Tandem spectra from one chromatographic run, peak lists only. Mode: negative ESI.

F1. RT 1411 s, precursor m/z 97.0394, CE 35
s, 40-100%: m/z 97.039 78.958 80.916
m, 10-40%: m/z 78.966 82.016
w, 0-10%: m/z 69.008 79.956 69.016 94.992 56.995 67.029 94.979 68.013 66.008 69.033 76.969 72.966 83.024

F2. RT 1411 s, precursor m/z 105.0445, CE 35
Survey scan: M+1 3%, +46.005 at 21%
s, 40-100%: m/z 105.045
m, 10-40%: m/z 64.018
w, 0-10%: m/z 65.013 78.034 65.997 102.922 75.007

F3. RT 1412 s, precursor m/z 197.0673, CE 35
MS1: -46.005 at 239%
s, 40-100%: m/z 156.942 90.970
m, 10-40%: m/z 74.993 170.035
w, 0-10%: m/z 140.965 170.072 80.916 78.918 156.056 171.067 170.047 130.040 143.036 143.024 65.997 98.023 65.013 82.040 91.029 144.056 158.975 154.061

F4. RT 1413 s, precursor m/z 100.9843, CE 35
s, 40-100%: m/z 58.029 56.995
m, 10-40%: m/z 60.992 83.024 59.024 74.993 73.040 57.033
w, 0-10%: m/z 57.992 59.032 74.002 59.013 73.028 67.097 70.031

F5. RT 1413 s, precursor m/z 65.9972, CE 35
s, 40-100%: m/z 66.008 65.997

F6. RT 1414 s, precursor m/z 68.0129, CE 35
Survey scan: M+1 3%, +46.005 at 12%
s, 40-100%: m/z 68.013
m, 10-40%: m/z 50.002
w, 0-10%: m/z 65.997

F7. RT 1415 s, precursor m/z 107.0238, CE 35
s, 40-100%: m/z 65.013
m, 10-40%: m/z 65.997 107.024
w, 0-10%: m/z 64.005 66.009

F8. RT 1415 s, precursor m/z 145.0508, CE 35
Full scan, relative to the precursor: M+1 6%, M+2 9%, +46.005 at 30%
s, 40-100%: m/z 118.040 145.051
m, 10-40%: m/z 65.013
w, 0-10%: m/z 77.013 105.032 119.024 91.029 104.024 65.997 64.018 90.009 92.024 130.027

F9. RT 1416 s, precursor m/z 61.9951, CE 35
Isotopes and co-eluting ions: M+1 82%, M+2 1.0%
s, 40-100%: m/z 61.987 61.995
w, 0-10%: m/z 60.992

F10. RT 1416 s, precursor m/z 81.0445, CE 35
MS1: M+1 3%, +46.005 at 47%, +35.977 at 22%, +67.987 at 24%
s, 40-100%: m/z 81.045
m, 10-40%: m/z 65.013
w, 0-10%: m/z 64.018 70.095 63.961

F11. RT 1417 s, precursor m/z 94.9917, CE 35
s, 40-100%: m/z 94.992 76.969
w, 0-10%: m/z 68.013 78.918 58.971 67.029

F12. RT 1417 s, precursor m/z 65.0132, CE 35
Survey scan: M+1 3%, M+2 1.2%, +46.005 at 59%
s, 40-100%: m/z 65.013
w, 0-10%: m/z 64.005

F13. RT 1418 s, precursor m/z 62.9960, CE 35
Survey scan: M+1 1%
s, 40-100%: m/z 62.996
w, 0-10%: m/z 60.992

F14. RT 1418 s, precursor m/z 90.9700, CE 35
s, 40-100%: m/z 90.970 50.002
m, 10-40%: m/z 74.990
w, 0-10%: m/z 64.018 65.013 64.005 59.966

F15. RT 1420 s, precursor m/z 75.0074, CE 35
s, 40-100%: m/z 75.007
w, 0-10%: m/z 72.992 57.992 59.966 57.008 58.996

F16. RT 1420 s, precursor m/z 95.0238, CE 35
s, 40-100%: m/z 76.969
m, 10-40%: m/z 95.024 68.013
w, 0-10%: m/z 78.918 67.029 58.971 50.002

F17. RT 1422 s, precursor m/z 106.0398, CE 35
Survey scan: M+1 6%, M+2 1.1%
s, 40-100%: m/z 106.040
m, 10-40%: m/z 65.013 64.018
w, 0-10%: m/z 65.997 79.029

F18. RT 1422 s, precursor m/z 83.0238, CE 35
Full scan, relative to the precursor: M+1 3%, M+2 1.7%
s, 40-100%: m/z 83.024
w, 0-10%: m/z 65.013 68.000 65.997

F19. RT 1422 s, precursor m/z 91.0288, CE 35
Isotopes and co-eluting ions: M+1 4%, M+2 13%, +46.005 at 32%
s, 40-100%: m/z 91.029
m, 10-40%: m/z 50.002
w, 0-10%: m/z 74.989 64.018 65.013 64.005 59.966 59.912 58.078

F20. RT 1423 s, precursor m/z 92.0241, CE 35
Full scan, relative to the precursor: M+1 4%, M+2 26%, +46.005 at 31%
s, 40-100%: m/z 65.013 92.024
w, 0-10%: m/z 50.002

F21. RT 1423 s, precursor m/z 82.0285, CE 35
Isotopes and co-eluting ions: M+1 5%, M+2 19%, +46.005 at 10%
s, 40-100%: m/z 82.029
w, 0-10%: m/z 65.997 64.018 55.018 66.008

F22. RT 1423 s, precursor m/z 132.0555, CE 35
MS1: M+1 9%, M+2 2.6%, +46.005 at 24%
s, 40-100%: m/z 91.029 132.056 67.029
m, 10-40%: m/z 105.045 81.045 65.013
w, 0-10%: m/z 77.013 64.018 50.002 106.040 65.997

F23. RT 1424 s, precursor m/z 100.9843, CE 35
s, 40-100%: m/z 56.995
m, 10-40%: m/z 60.992 58.029
w, 0-10%: m/z 57.033 59.888 83.024

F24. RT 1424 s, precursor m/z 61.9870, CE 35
s, 40-100%: m/z 61.987 61.995
w, 0-10%: m/z 60.992

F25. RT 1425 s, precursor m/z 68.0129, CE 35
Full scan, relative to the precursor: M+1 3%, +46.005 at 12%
s, 40-100%: m/z 68.013
m, 10-40%: m/z 50.002
w, 0-10%: m/z 65.997

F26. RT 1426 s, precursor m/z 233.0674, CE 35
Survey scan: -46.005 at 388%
s, 40-100%: m/z 233.068 206.056 65.997 123.018 65.013 135.055 109.039 148.050 82.028 188.046 91.029 134.035 123.055 149.047 82.040 120.056 164.046
m, 10-40%: m/z 135.019 107.024 149.035 110.023 132.055

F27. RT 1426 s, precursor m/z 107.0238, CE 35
s, 40-100%: m/z 65.013
m, 10-40%: m/z 65.997 107.024
w, 0-10%: m/z 64.005 66.008 64.018

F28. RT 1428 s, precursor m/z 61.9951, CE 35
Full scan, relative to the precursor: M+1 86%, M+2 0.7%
s, 40-100%: m/z 61.987 61.995
w, 0-10%: m/z 60.992

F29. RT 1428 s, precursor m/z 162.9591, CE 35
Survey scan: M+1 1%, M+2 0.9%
s, 40-100%: m/z 56.995 122.966
m, 10-40%: m/z 140.977 162.959
w, 0-10%: m/z 121.051 82.040 136.051 96.987 121.040 65.013

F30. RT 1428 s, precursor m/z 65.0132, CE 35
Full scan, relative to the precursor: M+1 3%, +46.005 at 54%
s, 40-100%: m/z 65.013
w, 0-10%: m/z 64.005

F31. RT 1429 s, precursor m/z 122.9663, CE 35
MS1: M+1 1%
s, 40-100%: m/z 56.995
m, 10-40%: m/z 81.045 59.984 65.013 82.029
w, 0-10%: m/z 66.009 122.967 68.013 80.032 79.029 96.044 96.008 58.029 65.997 64.018 95.013 114.964 73.938 82.040 60.997 53.910 50.950

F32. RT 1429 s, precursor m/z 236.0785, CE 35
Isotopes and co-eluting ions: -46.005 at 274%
s, 40-100%: m/z 217.789 156.942 65.997 82.040 209.046
m, 10-40%: m/z 217.776 125.035 209.067 98.024 97.040 109.039 83.024 65.013 134.035 81.016 95.024 182.205 84.892 150.833 136.051 75.912

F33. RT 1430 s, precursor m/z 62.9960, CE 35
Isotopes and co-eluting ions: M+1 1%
s, 40-100%: m/z 62.996

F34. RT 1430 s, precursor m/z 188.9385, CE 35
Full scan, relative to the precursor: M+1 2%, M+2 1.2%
s, 40-100%: m/z 188.939 56.995
m, 10-40%: m/z 59.984
w, 0-10%: m/z 148.051 162.959 162.066 65.997 106.040 162.030 91.029 65.013 148.961 105.045 147.066 121.040 134.035

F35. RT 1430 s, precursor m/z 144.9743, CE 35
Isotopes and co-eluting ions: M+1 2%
s, 40-100%: m/z 118.040
m, 10-40%: m/z 56.995 77.013 65.013
w, 0-10%: m/z 104.024 105.032 119.024 91.029 130.027 64.018 92.024 90.009 134.895

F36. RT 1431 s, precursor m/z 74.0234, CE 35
s, 40-100%: m/z 74.024 57.992
m, 10-40%: m/z 59.984
w, 0-10%: m/z 59.013

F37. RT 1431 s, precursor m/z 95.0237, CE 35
s, 40-100%: m/z 76.969
m, 10-40%: m/z 95.024 68.013
w, 0-10%: m/z 78.918 50.002 67.029 58.971 65.997

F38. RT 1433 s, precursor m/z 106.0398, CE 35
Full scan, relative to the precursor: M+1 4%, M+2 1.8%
s, 40-100%: m/z 106.040
m, 10-40%: m/z 65.013 64.018
w, 0-10%: m/z 65.997 79.029 67.879

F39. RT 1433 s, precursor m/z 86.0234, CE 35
s, 40-100%: m/z 86.023
w, 0-10%: m/z 68.013 58.029 57.992 58.005 59.013 64.970

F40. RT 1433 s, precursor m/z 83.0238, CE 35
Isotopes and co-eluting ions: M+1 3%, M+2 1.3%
s, 40-100%: m/z 83.024
w, 0-10%: m/z 65.013 68.000 56.000 65.997

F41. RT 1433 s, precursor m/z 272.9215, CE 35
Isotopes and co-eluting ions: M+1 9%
s, 40-100%: m/z 218.146 218.133 188.939 82.040 136.051 206.950 258.782
m, 10-40%: m/z 71.887 56.994 82.049

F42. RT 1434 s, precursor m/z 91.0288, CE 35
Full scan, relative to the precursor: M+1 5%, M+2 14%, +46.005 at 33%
s, 40-100%: m/z 91.029
m, 10-40%: m/z 50.002
w, 0-10%: m/z 74.990 64.018 65.013 64.005 59.966 74.051 68.032 74.060

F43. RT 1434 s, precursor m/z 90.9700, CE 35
s, 40-100%: m/z 50.002 90.970
m, 10-40%: m/z 74.990 64.018 65.013
w, 0-10%: m/z 64.005 59.966

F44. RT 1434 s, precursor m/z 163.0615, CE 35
s, 40-100%: m/z 56.995 122.966 140.977
w, 0-10%: m/z 96.987

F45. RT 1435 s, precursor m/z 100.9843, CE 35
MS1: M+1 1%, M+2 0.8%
s, 40-100%: m/z 56.995
m, 10-40%: m/z 60.992
w, 0-10%: m/z 59.995 67.992 73.940 74.018 58.029 73.967 90.039

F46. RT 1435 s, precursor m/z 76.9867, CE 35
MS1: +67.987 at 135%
s, 40-100%: m/z 59.984
w, 0-10%: m/z 76.987

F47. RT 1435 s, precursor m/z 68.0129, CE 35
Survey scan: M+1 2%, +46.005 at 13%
s, 40-100%: m/z 68.013
m, 10-40%: m/z 50.002
w, 0-10%: m/z 65.997

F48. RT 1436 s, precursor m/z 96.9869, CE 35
s, 40-100%: m/z 56.995
m, 10-40%: m/z 80.916
w, 0-10%: m/z 78.958 78.966 82.016 69.008 67.029

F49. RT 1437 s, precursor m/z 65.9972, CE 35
s, 40-100%: m/z 66.009 65.997
w, 0-10%: m/z 66.034

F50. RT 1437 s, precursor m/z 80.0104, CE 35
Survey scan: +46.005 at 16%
s, 40-100%: m/z 61.969 80.013 50.002 63.961 64.938 59.948

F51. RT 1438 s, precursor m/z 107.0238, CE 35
s, 40-100%: m/z 65.013
m, 10-40%: m/z 65.997 107.024
w, 0-10%: m/z 64.005 66.009

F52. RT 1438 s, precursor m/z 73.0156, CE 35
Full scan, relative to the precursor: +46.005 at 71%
s, 40-100%: m/z 73.016
w, 0-10%: m/z 57.992 56.013 59.046 67.213 62.262 62.426

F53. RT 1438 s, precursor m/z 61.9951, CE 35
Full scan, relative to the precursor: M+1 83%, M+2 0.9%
s, 40-100%: m/z 61.995 61.987
w, 0-10%: m/z 60.992

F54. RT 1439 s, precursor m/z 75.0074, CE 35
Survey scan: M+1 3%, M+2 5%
s, 40-100%: m/z 75.008
w, 0-10%: m/z 72.992 57.992 59.966

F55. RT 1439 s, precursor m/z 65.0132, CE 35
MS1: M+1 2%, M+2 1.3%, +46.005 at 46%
s, 40-100%: m/z 65.013
w, 0-10%: m/z 64.005

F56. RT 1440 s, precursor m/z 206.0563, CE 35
s, 40-100%: m/z 188.939 56.995 59.984
m, 10-40%: m/z 162.959 122.967
w, 0-10%: m/z 65.997 206.057 82.040 179.045 136.051 68.013 137.035 140.977 65.013 121.040 179.057 164.046 109.039 123.019 184.967 96.008 122.035

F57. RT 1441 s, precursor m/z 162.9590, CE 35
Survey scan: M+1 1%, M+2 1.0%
s, 40-100%: m/z 56.995 122.966 140.977
m, 10-40%: m/z 162.959
w, 0-10%: m/z 96.987

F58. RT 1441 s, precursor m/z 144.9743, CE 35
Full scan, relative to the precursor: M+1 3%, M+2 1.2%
s, 40-100%: m/z 118.040 56.995
m, 10-40%: m/z 77.013
w, 0-10%: m/z 65.013 73.979 60.992

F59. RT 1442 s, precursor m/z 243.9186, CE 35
s, 40-100%: m/z 188.939 206.949
m, 10-40%: m/z 56.995
w, 0-10%: m/z 162.959 243.919 216.017 217.073 65.997 59.984 65.013 160.051 134.035 105.045 174.067 190.062 136.051

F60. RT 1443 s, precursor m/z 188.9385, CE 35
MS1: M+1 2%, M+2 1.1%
s, 40-100%: m/z 188.939 56.995
m, 10-40%: m/z 59.984
w, 0-10%: m/z 162.959

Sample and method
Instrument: Q Exactive
Run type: blank
Method: HILIC negative mode DDA
Project: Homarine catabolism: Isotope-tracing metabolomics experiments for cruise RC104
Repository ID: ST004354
